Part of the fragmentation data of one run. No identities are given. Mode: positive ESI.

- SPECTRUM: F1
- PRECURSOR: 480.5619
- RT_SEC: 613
228.269;100
240.278;48
241.105;43
242.280;56
256.267;49
257.303;38
267.084;46
288.920;42
345.896;46
353.122;51
369.201;38
407.189;47
436.474;36
437.277;47
441.293;49
446.397;39
463.488;40
478.294;57
478.324;54
478.572;37

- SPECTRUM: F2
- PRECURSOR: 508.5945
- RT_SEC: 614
177.104;57
214.250;59
226.948;88
227.956;64
238.902;49
252.880;63
256.291;51
270.724;78
284.888;57
293.161;46
294.940;68
304.825;58
307.887;64
308.893;100
371.159;58
388.854;57
397.279;62
402.852;50
410.466;75
414.267;57
439.145;55
442.873;50
451.793;62
463.344;53
464.520;46
473.320;57
474.307;59
487.752;53
492.533;49
493.147;59
495.302;53
506.425;62
506.560;54

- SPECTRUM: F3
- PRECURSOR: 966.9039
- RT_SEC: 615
158.959;4
226.950;6
294.943;4
330.915;4
362.183;3
362.923;3
364.965;4
412.282;3
428.302;3
439.333;3
470.803;3
471.118;3
494.566;100
495.299;37
495.567;40
496.237;4
496.297;9
497.040;3
614.392;3
694.812;3
727.275;3
876.720;3
876.950;3
888.921;5
899.837;4
954.971;3
963.743;3

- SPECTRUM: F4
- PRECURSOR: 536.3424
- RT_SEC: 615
256.271;4
270.312;3
282.277;4
284.297;3
352.828;4
367.178;4
404.920;3
409.801;3
430.913;3
465.781;4
474.797;3
476.099;3
479.759;3
490.922;3
492.542;4
495.300;100
495.506;3
496.306;56
497.299;11
498.324;4
499.097;3
509.403;4
513.343;4
515.314;3
532.861;4
533.352;5
534.553;4

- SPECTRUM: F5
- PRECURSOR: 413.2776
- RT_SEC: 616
189.013;36
214.049;22
278.903;22
301.140;45
302.144;20
303.841;19
371.163;21
379.297;18
410.471;66
411.305;14
411.334;25
411.471;100

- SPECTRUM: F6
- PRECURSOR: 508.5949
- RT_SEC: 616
193.018;60
226.947;39
257.294;58
259.133;70
306.894;100
311.164;39
369.813;49
381.789;39
413.267;33
414.256;55
414.767;42
431.987;47
439.144;51
459.303;48
465.535;51
471.817;54
482.810;47
492.546;44
505.564;43
506.570;43

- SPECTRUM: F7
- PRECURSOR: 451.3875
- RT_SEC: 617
185.895;67
204.024;52
226.942;39
301.134;52
318.992;42
335.853;43
338.851;49
362.129;42
363.171;47
384.169;40
400.900;46
410.122;48
413.262;100
414.276;41
428.144;39
436.412;48
447.896;44
448.401;43
449.313;48
449.352;34

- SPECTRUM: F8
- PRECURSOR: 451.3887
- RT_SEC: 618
158.957;69
162.013;81
178.984;71
179.119;69
190.991;73
216.927;63
281.224;61
306.177;65
343.103;79
358.807;85
383.303;58
410.150;76
413.280;73
434.414;56
448.347;90
448.730;60
449.231;71
449.283;71
449.738;100

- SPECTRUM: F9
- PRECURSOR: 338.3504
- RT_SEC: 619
88.932;17
95.081;18
98.101;29
114.093;42
123.117;46
125.126;20
128.105;18
135.117;24
142.125;24
153.117;17
162.091;26
166.163;20
169.192;22
170.156;24
184.165;22
191.175;17
195.169;18
198.178;40
210.219;16
212.199;22
226.215;22
241.127;17
241.229;17
247.235;15
254.246;17
254.289;23
255.251;23
268.266;17
269.261;18
279.189;23
282.276;23
294.983;20
298.309;16
303.303;40
321.316;100
322.316;33

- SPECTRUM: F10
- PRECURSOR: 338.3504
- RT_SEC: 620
100.073;13
107.085;14
114.089;11
125.094;13
128.105;11
135.115;30
137.131;13
142.121;14
150.132;13
151.148;13
153.129;12
154.168;11
156.135;24
157.138;11
167.149;15
170.162;14
184.171;11
191.178;13
193.188;14
195.173;23
209.193;14
210.997;13
212.196;13
221.225;14
225.225;15
226.212;17
240.228;23
242.245;12
261.255;12
280.275;15
282.274;12
298.949;11
303.305;23
304.305;24
321.316;100
322.322;36

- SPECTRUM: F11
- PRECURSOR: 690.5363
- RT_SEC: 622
158.965;25
200.957;33
217.124;26
226.948;100
242.927;29
252.876;52
265.753;41
288.921;30
294.930;28
311.294;30
330.843;27
340.194;29
355.273;27
356.295;38
375.250;28
384.272;25
388.838;25
391.319;25
393.132;34
424.828;29
430.913;26
444.811;36
451.366;44
476.256;38
522.132;30
524.819;25
528.295;31
556.866;29
558.750;25
566.872;29
573.402;32
594.962;25
622.797;46
627.356;26
645.719;28
686.450;29

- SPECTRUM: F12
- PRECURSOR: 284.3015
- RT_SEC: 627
51.922;35
135.049;39
140.146;53
152.150;37
158.960;48
161.130;46
230.872;39
239.864;36
243.093;46
259.177;55
261.890;79
266.288;44
282.273;100

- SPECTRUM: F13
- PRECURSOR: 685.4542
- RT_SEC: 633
158.963;54
200.953;20
207.094;22
226.951;100
227.948;20
242.927;22
252.264;23
252.869;28
266.996;32
272.150;25
300.816;29
312.256;24
322.275;21
329.242;26
345.137;26
351.243;24
355.280;29
355.310;37
362.919;52
398.862;21
405.127;27
433.266;32
449.147;25
482.870;26
486.507;22
518.398;27
523.591;27
546.983;28
597.575;21
621.435;21
638.858;24
641.672;23
650.927;29
654.893;22
672.486;25
683.629;42

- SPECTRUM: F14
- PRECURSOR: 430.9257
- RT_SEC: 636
158.962;7
163.071;5
184.891;7
226.950;100
252.866;5
304.164;8
312.303;6
320.869;8
346.804;5
362.919;11
366.361;6
427.301;6
429.238;16
429.282;5
429.316;5

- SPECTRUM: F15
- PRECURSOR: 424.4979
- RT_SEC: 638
220.930;73
308.893;80
352.899;82
357.170;68
381.187;93
385.177;100
385.236;79
394.083;73
417.240;64
421.225;91

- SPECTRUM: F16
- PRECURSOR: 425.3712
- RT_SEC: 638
107.961;64
172.203;89
184.890;64
185.882;68
209.995;58
220.926;64
226.952;100
243.075;58
252.727;61
289.895;63
290.981;71
333.898;69
341.208;76
345.142;73
357.207;84
358.148;85
361.232;71
380.410;68
385.247;82
406.411;94
407.322;60
423.262;97
423.310;71

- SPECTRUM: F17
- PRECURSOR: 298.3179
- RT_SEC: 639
154.158;23
178.920;16
182.898;18
183.116;19
184.886;100
258.272;23

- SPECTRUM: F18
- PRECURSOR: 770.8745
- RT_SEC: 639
90.973;11
158.962;60
159.972;8
160.968;9
161.049;8
194.995;9
196.083;11
226.949;100
227.951;14
242.923;10
287.126;11
294.946;10
307.143;8
317.214;11
326.214;9
359.030;9
362.925;20
378.905;10
397.286;9
429.938;8
430.914;50
460.234;9
470.837;9
498.902;68
566.799;10
566.893;38
590.392;9
634.871;14
655.572;11
662.275;11
702.870;16
715.828;9
726.776;11
726.996;12
735.489;8
767.508;8

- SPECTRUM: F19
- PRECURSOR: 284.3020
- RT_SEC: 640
95.082;86
160.131;83
161.132;84
173.136;70
174.004;67
192.871;78
219.986;59
226.948;77
244.884;72
257.971;63
261.892;75
266.284;69
267.279;69
282.276;100

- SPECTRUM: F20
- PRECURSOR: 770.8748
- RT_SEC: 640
136.046;9
158.960;31
180.103;8
181.042;7
226.948;100
227.948;7
227.969;9
228.958;12
235.136;10
252.865;8
270.972;9
284.911;8
305.171;9
350.866;11
351.202;9
364.937;9
373.188;11
379.187;9
414.766;8
426.354;8
430.914;63
431.908;10
452.346;9
482.516;8
491.282;9
494.557;9
498.824;9
498.900;37
505.331;8
560.344;8
566.896;18
593.834;11
634.873;14
638.811;10
686.937;9
704.476;8

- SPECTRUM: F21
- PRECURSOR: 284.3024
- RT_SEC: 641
125.091;100
158.964;61
187.088;66
192.877;93
216.066;89
218.999;70
234.900;70
239.871;66
245.015;70
245.882;66
275.731;67
282.287;84

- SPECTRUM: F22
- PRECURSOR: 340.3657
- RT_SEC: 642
190.903;70
221.113;56
296.329;59
303.304;82
321.314;73
322.314;67
325.330;49
328.180;51
338.340;100

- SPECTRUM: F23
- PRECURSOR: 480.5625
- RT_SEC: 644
140.958;53
145.099;73
213.240;70
228.218;82
242.282;52
256.265;49
270.324;58
284.286;62
285.300;68
340.354;47
436.515;62
441.118;49
441.294;100
442.310;70
455.964;66
459.012;51
475.906;48
477.487;78
478.328;47
478.530;91

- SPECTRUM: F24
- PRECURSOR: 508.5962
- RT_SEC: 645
158.962;25
190.903;27
217.197;29
222.907;27
225.045;25
227.005;23
235.129;27
256.309;42
270.301;25
276.187;29
299.158;29
301.006;25
306.899;93
307.910;27
318.783;25
320.862;28
338.957;28
369.159;32
371.170;27
407.852;32
414.775;46
415.805;37
437.756;30
440.271;28
441.292;100
442.295;52
466.381;28
471.788;28
476.298;39
491.534;26
503.490;27
505.306;33
505.381;29
505.511;29
506.339;23
506.431;32

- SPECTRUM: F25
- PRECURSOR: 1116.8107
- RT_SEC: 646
158.962;17
199.146;7
226.953;24
228.959;7
294.939;7
319.238;8
329.244;7
343.133;7
358.114;8
372.816;7
379.925;6
430.912;8
457.251;7
498.287;6
510.845;10
540.130;7
566.897;11
569.380;100
570.384;34
572.390;8
574.153;8
610.406;14
634.889;8
645.136;6
646.780;6
744.889;8
760.577;8
814.782;7
839.816;8
969.719;8
987.695;7
1006.152;8
1034.251;8
1046.339;9
1052.355;8
1071.703;8

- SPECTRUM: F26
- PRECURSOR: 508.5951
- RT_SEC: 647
158.963;41
226.945;48
228.914;25
242.285;27
256.304;25
268.287;31
283.325;28
284.348;33
285.329;39
288.917;35
306.896;31
308.902;36
346.787;27
364.213;27
414.273;37
414.796;31
440.147;27
440.176;31
441.154;25
441.294;100
442.294;62
442.886;26
451.781;37
453.782;38
457.834;30
460.158;28
464.506;26
471.109;32
474.281;42
487.805;25
488.509;26
489.801;31
492.529;26
492.772;26
505.820;28
506.562;58

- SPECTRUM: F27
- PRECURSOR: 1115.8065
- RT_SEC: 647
158.962;8
158.980;6
226.952;11
345.135;8
362.922;11
364.201;7
428.153;5
432.936;6
437.187;5
439.262;8
441.291;8
457.254;7
471.097;8
568.878;6
569.379;100
570.382;43
571.379;13
608.884;6
610.404;11
672.519;5
769.415;6
812.854;6
814.818;7
838.861;5
886.294;6
945.565;5
974.811;6
977.771;6
979.471;6
980.779;8
1016.212;6
1026.704;7
1037.771;6
1042.829;7
1049.170;6
1073.675;6

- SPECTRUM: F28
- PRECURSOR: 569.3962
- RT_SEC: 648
107.092;11
158.962;39
226.950;100
226.993;11
227.954;14
254.292;12
277.144;14
294.936;42
309.155;11
311.230;10
311.915;14
324.809;10
345.123;12
351.251;14
362.924;76
364.933;15
366.844;20
425.118;14
430.911;24
432.924;11
454.856;13
457.257;17
458.245;12
498.828;10
502.497;12
504.969;12
520.567;11
525.205;10
530.518;14
532.358;12
549.551;11
554.555;11
566.552;11
566.620;10
567.472;11
567.614;11

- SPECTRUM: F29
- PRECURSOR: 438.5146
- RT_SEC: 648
166.127;100
214.252;76
321.860;89
322.854;85
331.186;64
367.104;65
371.162;76
372.166;93
419.335;65
421.952;93

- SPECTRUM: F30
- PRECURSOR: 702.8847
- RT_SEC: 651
158.963;18
161.130;7
226.950;88
227.066;5
227.963;7
230.156;6
255.226;5
286.304;5
287.157;6
288.954;7
294.935;5
320.887;5
325.230;5
362.921;45
408.287;5
419.299;5
430.914;100
431.919;5
432.923;6
447.122;5
466.515;5
494.573;5
498.895;26
499.898;10
522.600;5
565.095;5
566.889;28
567.914;7
569.375;21
571.386;6
635.346;6
635.432;5
650.704;5
665.399;5
672.433;6
699.493;6

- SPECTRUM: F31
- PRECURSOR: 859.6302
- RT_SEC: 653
158.961;9
226.952;12
243.937;7
250.885;9
310.185;8
311.859;7
317.211;9
352.857;7
362.929;7
388.846;7
430.251;7
438.497;47
439.507;16
440.284;7
441.294;100
442.302;37
443.295;11
448.739;9
454.925;9
456.876;7
470.366;11
483.323;17
486.381;8
524.595;9
566.880;8
603.487;7
604.833;8
656.944;7
702.730;8
703.496;7
716.601;7
724.760;9
727.175;7
747.581;7
788.836;7
836.452;8

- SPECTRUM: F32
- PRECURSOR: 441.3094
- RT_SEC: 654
184.884;5
212.242;5
215.259;5
216.924;5
226.952;9
242.282;9
270.976;4
271.320;5
288.328;5
294.946;4
306.889;3
308.882;3
315.160;9
359.064;5
371.144;4
371.173;4
377.349;4
394.272;3
400.820;3
424.409;5
438.346;4
438.500;100
439.281;4
439.374;3
439.407;5
439.505;91

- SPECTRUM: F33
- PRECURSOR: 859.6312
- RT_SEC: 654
97.100;7
174.932;7
226.950;17
233.176;8
311.255;7
320.861;10
324.290;6
357.140;8
362.944;7
377.195;7
378.909;7
379.918;7
388.852;8
438.501;80
439.290;7
439.508;23
440.288;8
441.295;100
441.429;7
442.219;7
442.300;64
443.303;19
471.774;7
483.322;6
494.558;6
538.766;6
583.881;6
585.893;6
636.887;8
707.556;8
718.760;6
726.760;7
767.422;7
779.817;10
793.488;6
813.613;6

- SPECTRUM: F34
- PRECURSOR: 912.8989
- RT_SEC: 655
153.063;6
158.971;6
181.040;6
184.892;8
200.948;6
226.950;31
269.017;6
294.938;7
296.942;9
320.869;6
324.365;8
327.178;8
362.921;9
430.911;9
438.495;8
449.161;6
468.792;7
494.562;100
495.470;8
495.567;41
495.713;8
498.336;6
511.205;7
522.604;10
523.615;6
524.822;8
528.815;6
651.872;8
708.811;8
763.286;8
781.101;6
799.806;8
808.256;7
841.565;6
868.710;7
910.611;8

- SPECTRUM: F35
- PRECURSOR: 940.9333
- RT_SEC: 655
132.987;6
158.961;12
226.950;34
227.950;6
243.940;9
259.912;5
328.227;6
363.923;6
393.313;6
400.306;5
430.919;7
431.896;6
438.494;5
466.526;9
467.545;5
493.244;6
505.900;7
520.573;8
521.990;6
522.595;100
523.600;31
524.596;16
525.625;8
540.893;7
542.218;7
547.873;7
573.867;6
588.386;6
621.287;5
634.859;7
640.312;6
657.801;6
676.793;7
687.403;6
867.872;5
937.642;6

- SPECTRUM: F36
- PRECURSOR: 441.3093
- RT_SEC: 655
214.259;3
238.947;4
242.282;4
306.891;3
315.149;3
316.163;3
325.154;3
371.157;3
385.727;3
401.007;3
438.257;4
438.431;4
438.501;100
439.285;7
439.503;71

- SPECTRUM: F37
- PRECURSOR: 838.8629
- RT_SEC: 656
90.971;8
128.956;9
146.997;10
158.962;28
203.027;9
219.022;8
226.949;100
267.976;9
286.078;8
294.936;11
362.925;16
400.816;8
404.811;7
421.249;7
430.915;15
434.908;13
451.399;8
498.906;19
523.600;7
566.891;28
567.885;12
568.886;9
592.269;8
610.376;8
615.382;10
625.366;7
628.920;9
632.724;8
634.876;36
702.871;36
705.037;7
754.732;8
768.442;7
770.851;8
835.294;7
835.657;8

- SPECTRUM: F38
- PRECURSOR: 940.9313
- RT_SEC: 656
158.959;8
173.116;7
226.949;49
228.944;9
318.865;8
388.971;8
420.877;9
430.915;33
432.914;8
466.535;12
466.983;9
495.567;7
499.158;8
518.562;11
521.953;7
522.596;100
523.597;54
524.608;16
524.827;7
525.588;8
566.883;10
606.792;7
634.879;25
671.516;7
703.875;8
739.391;7
797.866;9
806.214;8
816.709;8
850.706;10
872.762;9
880.234;8
893.737;8
894.785;8
896.709;8
938.647;8

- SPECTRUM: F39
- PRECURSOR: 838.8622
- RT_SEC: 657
122.113;9
158.966;33
195.078;9
226.950;100
227.952;7
286.928;7
291.185;9
294.941;8
301.214;9
362.921;23
363.108;7
364.881;8
430.912;20
431.917;7
441.292;10
462.269;10
466.334;10
498.898;19
522.600;7
566.888;43
567.879;9
568.863;8
631.294;8
634.868;15
635.868;8
637.355;7
641.835;8
679.463;8
688.719;8
700.458;12
702.024;8
702.859;25
702.892;29
750.316;9
789.395;11
836.573;10

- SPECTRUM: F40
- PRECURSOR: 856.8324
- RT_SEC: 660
142.936;7
151.075;10
216.040;9
226.952;11
228.995;7
242.925;15
245.093;8
263.283;8
280.257;9
298.921;10
315.151;15
315.175;8
316.155;9
329.244;8
362.931;10
430.910;8
438.503;36
438.890;8
439.294;7
439.510;21
441.296;100
442.298;54
446.885;7
447.900;7
457.254;8
472.890;7
482.324;7
494.566;7
514.293;7
556.859;7
719.845;12
719.897;7
786.828;15
816.204;8
827.461;7
854.605;8

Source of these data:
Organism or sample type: Cyanobacteria
Instrument: maXis
Preparation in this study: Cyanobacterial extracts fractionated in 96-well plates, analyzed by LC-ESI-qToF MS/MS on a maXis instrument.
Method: LC-ESI-qToF MS/MS, maXis
Dataset: Cyanobacteria
